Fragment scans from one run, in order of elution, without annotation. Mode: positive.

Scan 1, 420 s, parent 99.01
81.0705  2427; 87.0046  8564; 88.0047  9999; 90.9481  795; 96.0098  474; 97.0099  4209

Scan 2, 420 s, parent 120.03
86.0044  4301; 91.0542  4398; 92.0581  6521; 102.0917  9999; 113.9639  6889

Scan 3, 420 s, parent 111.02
88.0048  9999; 97.0099  3610

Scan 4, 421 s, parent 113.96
81.9963  564; 90.9481  9999; 91.0012  2415; 96.0810  933; 100.0062  744; 108.9585  806; 113.9638  5792

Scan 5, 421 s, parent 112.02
88.0047  586; 89.0024  9999; 98.0076  3066

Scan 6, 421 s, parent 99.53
81.0705  550; 88.0047  9999; 97.0099  4248

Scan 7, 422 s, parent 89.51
87.0045  9999

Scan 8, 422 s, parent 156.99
92.9484  559; 115.9643  9999; 133.9748  1588

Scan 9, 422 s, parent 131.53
88.0047  9999; 90.9038  597; 97.0099  2929; 115.9642  2600; 116.9721  515; 121.9663  1039

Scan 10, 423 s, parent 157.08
92.9486  784; 115.9643  9999; 133.9748  1711; 157.0836  7460

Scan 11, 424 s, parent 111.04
88.0048  9999; 97.0099  2866

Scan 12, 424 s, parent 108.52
81.0704  1511; 85.0075  2385; 86.0068  9999; 88.0047  661; 88.9525  484

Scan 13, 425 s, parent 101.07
83.0497  4821; 84.0894  1033; 89.0025  9999; 90.0011  2768; 98.0077  4743; 99.0062  1013; 101.0714  6108

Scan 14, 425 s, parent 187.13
83.0860  1610; 88.0220  9999; 116.9519  5385; 117.9599  3347; 118.9675  3115; 119.9753  2481; 134.9621  1634; 141.9836  592; 145.9544  1207; 163.9649  1388; 187.1263  6752

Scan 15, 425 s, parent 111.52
88.0047  9999; 89.0024  5214; 97.0099  2688; 98.0076  1570

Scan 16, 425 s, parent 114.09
90.9481  3510; 91.0010  1217; 96.0814  518; 100.0064  312; 108.9587  274; 114.0915  9999

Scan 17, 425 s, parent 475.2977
251.0464  3969; 307.1090  9999; 363.1716  8324

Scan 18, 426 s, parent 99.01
81.0705  2278; 87.0045  6196; 88.0047  9999; 90.9482  584; 96.0096  591; 97.0100  4824

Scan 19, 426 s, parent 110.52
87.0046  7821; 88.0047  9999; 97.0099  3476

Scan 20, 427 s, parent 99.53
81.0704  495; 83.0863  483; 88.0048  9999; 97.0100  3735

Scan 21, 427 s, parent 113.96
90.9481  9999; 91.0011  2455; 96.0813  1049; 100.0062  694; 108.9586  668; 113.9639  5381

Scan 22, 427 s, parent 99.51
81.0704  528; 83.0860  430; 88.0047  9999; 97.0099  3747

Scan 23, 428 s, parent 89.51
87.0045  9999

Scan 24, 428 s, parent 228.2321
81.0704  263; 83.0861  1175; 84.0813  1562; 85.1016  96; 95.0861  343; 97.1016  1021; 98.0967  241; 109.1014  167; 111.1169  104; 175.1475  97; 210.2216  577; 228.2319  9999

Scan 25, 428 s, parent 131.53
88.0047  9999; 97.0099  2976; 115.9643  2448; 116.9722  482; 121.9663  642

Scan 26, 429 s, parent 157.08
92.9486  547; 115.9643  9999; 133.9752  1374; 157.0836  4091

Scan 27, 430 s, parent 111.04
88.0047  9999; 97.0099  3862

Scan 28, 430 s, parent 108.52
81.0705  1116; 85.0072  2651; 86.0069  9999; 88.0047  1446; 95.0122  451

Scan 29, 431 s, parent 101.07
83.0497  3642; 89.0025  9999; 90.0012  3112; 98.0077  3513; 99.0065  981; 101.0713  5073

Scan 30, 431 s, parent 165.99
115.9643  6889; 116.9720  1152; 124.0870  9999; 125.0709  881; 133.9748  871; 138.0806  1005; 142.9669  2790

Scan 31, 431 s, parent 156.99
92.9486  698; 115.9644  9999; 133.9751  1709

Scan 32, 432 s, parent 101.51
80.0342  406; 80.9960  470; 83.0497  4206; 84.0894  531; 88.0237  4834; 89.0023  873; 90.0012  9999; 99.0063  3335

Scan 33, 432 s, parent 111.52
88.0047  9999; 89.0024  5385; 97.0099  3591; 98.0076  1937

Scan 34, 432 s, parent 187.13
83.0860  1256; 88.0220  9999; 100.9572  410; 116.9519  7685; 117.9597  3786; 118.9675  4257; 119.9753  4118; 134.9623  2553; 135.9700  989; 141.9834  1062; 145.9544  1396; 163.9644  1999; 187.1264  7802

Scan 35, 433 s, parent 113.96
90.9481  9999; 91.0011  5048; 96.0814  1496; 100.0060  1556; 108.9585  912; 113.9639  5406

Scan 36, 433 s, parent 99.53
81.0704  519; 83.0862  480; 88.0047  9999; 97.0099  3928

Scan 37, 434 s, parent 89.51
87.0046  9999

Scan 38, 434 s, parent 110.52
87.0046  5488; 88.0048  9999; 96.0098  426; 97.0100  3930

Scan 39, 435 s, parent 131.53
88.0048  9999; 97.0099  2695; 115.9643  2522; 116.9723  404; 121.9662  582

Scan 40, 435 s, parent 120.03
88.0048  9999; 92.0583  6975; 102.0917  5809; 113.9640  6756

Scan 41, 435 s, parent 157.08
92.9485  601; 97.1016  445; 115.9643  9999; 133.9749  1651; 157.0835  4260

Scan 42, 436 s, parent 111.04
88.0047  9999; 97.0099  3933

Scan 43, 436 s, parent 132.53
86.0970  906; 88.0048  888; 88.0221  426; 89.0025  9999; 98.0076  3130; 117.9597  2115; 118.9673  441

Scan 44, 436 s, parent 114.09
90.9482  2837; 91.0011  1557; 96.0813  403; 100.0063  467; 108.9587  203; 114.0916  9999

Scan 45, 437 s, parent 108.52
81.0705  1359; 85.0073  3181; 86.0069  9999; 88.0047  981; 95.0123  443

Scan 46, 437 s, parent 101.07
83.0497  3676; 89.0024  9999; 90.0012  2800; 98.0077  3364; 99.0064  870; 101.0714  5512

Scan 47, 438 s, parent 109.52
86.0069  588; 87.0046  9999; 90.9482  461; 96.0097  481

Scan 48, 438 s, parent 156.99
92.9487  649; 115.9643  9999; 133.9749  1808

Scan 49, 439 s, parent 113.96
81.9961  1051; 90.0013  436; 90.9482  8356; 91.0010  9999; 96.0811  1787; 97.0652  452; 100.0063  2475; 108.9587  903; 113.9639  5050

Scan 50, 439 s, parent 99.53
81.0703  404; 83.0862  412; 88.0048  9999; 97.0099  4792

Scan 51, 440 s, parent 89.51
87.0045  9999

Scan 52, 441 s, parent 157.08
92.9486  503; 115.9643  9999; 133.9746  1503; 157.0837  3213

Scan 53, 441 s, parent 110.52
87.0046  4423; 88.0048  9999; 97.0099  3632

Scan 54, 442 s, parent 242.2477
83.0861  1114; 84.0812  1488; 85.1020  195; 95.0861  360; 97.1019  641; 130.1592  912; 208.8831  781; 213.8883  232; 224.2377  342; 231.8994  331; 236.8797  405; 242.2477  9999

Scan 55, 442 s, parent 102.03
88.0235  9999; 90.0013  8322; 91.0011  3517; 99.0064  4278; 100.0065  955

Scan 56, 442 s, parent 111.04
88.0048  9999; 97.0099  3493

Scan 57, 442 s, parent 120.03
88.0049  8284; 92.0579  7217; 96.9413  9999; 102.0917  8242; 105.8832  4553

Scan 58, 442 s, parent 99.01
81.0704  1439; 87.0046  3276; 88.0048  9999; 97.0100  3662

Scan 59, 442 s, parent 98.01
87.0045  9999; 90.9481  1409; 96.0097  1263

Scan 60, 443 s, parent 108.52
80.0582  424; 81.0704  2539; 85.0074  4938; 86.0069  9999; 88.0046  825; 88.9530  430; 97.0098  406

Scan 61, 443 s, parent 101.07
83.0497  3469; 89.0025  9999; 90.0011  2253; 98.0078  2844; 99.0064  1078; 101.0713  5805

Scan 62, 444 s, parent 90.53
84.9463  807; 88.0047  9999

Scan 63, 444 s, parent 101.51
83.0497  3613; 88.0237  1744; 89.0025  593; 90.0012  9999; 99.0064  1937

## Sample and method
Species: Streptomyces albus
Instrument: Q Exactive
Preparation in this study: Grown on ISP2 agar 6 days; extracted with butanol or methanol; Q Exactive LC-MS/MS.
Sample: medium: ISP2 agar; strain: J1074; time: 6 days
Title: Streptomyces albus J1074
